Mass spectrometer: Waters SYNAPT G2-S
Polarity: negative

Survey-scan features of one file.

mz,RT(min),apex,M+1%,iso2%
485.309,7.96,1.5e2,-,-
279.613,8.04,7.4e2,-,-
485.277,8.04,6.6e2,-,-
725.397,8.04,2.9e2,-,-
195.905,8.04,2.2e2,-,-
172.991,8.04,1.8e2,-,-
213.015,8.09,3.5e2,-,-
266.151,8.15,4.8e2,-,-
394.890,8.15,3.3e2,-,-
579.338,8.23,6.0e2,-,-
285.206,8.23,5.3e2,-,-
289.120,8.23,4.8e2,-,-
187.942,8.23,4.7e2,-,-
295.136,8.23,4.4e2,-,-
174.864,8.23,3.5e2,-,-
313.238,8.23,2.6e2,-,-
311.222,8.29,7.1e2,-,-
295.138,8.29,4.3e2,-,-
157.931,8.29,3.7e2,-,-
394.170,8.37,2.4e2,-,-
251.132,8.42,5.4e2,-,-
379.213,8.42,1.5e2,-,-
328.903,8.50,6.6e2,-,-
277.144,8.50,5.4e2,-,-
337.205,8.50,3.7e2,-,-
326.903,8.50,3.2e2,-,-
267.143,8.50,3.0e2,-,-
335.225,8.50,2.5e2,-,-
102.949,8.56,5.6e2,-,-
395.245,8.56,4.8e2,-,-
129.936,8.56,4.0e2,-,-
330.898,8.56,3.8e2,-,-
262.912,8.56,1.9e2,-,-
217.853,8.56,1.6e2,-,-
309.174,8.62,6.4e2,22,-
295.228,8.62,4.9e2,-,-
257.856,8.62,1.8e2,-,-
213.866,8.62,1.1e2,-,-
321.209,8.70,3.4e2,-,-
290.858,8.70,2.2e2,-,-
340.858,8.70,2.0e2,-,-
241.180,8.70,1.8e2,-,-
200.859,8.75,3.8e2,-,-
306.827,8.75,3.5e2,-,-
306.919,8.75,2.8e2,-,-
489.274,8.75,1.9e2,-,-
269.213,8.83,3.4e2,-,-
425.259,8.83,2.4e2,-,-
257.212,8.89,3.7e2,-,-
342.874,8.97,5.3e2,-,-
309.152,8.97,5.3e2,-,-
240.910,8.97,3.1e2,-,-
118.933,8.97,2.5e2,-,-
148.918,8.97,2.4e2,-,-
430.804,8.97,1.4e2,-,-
396.889,9.03,4.8e2,-,-
367.904,9.03,2.3e2,-,-
255.194,9.03,2.2e2,-,-
264.160,9.08,9.4e2,-,-
307.157,9.08,7.2e2,-,-
192.928,9.08,4.7e2,-,-
150.916,9.08,4.5e2,-,-
231.931,9.08,4.3e2,-,-
134.061,9.08,2.3e2,-,-
421.223,9.08,2.3e2,-,-
412.863,9.08,2.0e2,-,-
354.824,9.08,1.6e2,-,-
473.281,9.16,9.2e2,35,-
118.927,9.16,6.3e2,-,-
407.187,9.22,5.6e2,-,-
396.884,9.22,4.0e2,-,-
283.227,9.22,3.7e2,-,-
353.200,9.30,3.4e2,-,-
351.218,9.30,2.0e2,-,-
269.211,9.36,6.1e2,-,-
285.242,9.36,4.8e2,-,-
260.916,9.36,3.1e2,-,-
184.876,9.36,2.7e2,-,-
381.232,9.36,1.9e2,-,-
146.939,9.44,8.4e2,-,-
294.829,9.44,6.7e2,-,-
724.706,9.44,2.6e2,-,-
316.778,9.44,2.6e2,-,-
295.158,9.44,2.6e2,-,-
405.064,9.44,2.0e2,-,-
333.134,9.50,9.3e2,-,-
326.902,9.50,9.3e2,-,-
258.915,9.50,8.9e2,-,-
299.149,9.50,5.2e2,-,-
195.906,9.50,4.0e2,-,-
184.915,9.50,4.0e2,-,-
698.781,9.50,3.4e2,-,-
594.751,9.50,3.3e2,-,-
180.900,9.50,3.2e2,-,-
464.877,9.50,2.6e2,-,-
614.821,9.50,2.3e2,-,-
384.858,9.50,2.0e2,-,-
688.753,9.50,1.8e2,-,-
377.271,9.55,9.5e2,-,-
256.846,9.55,7.5e2,-,-
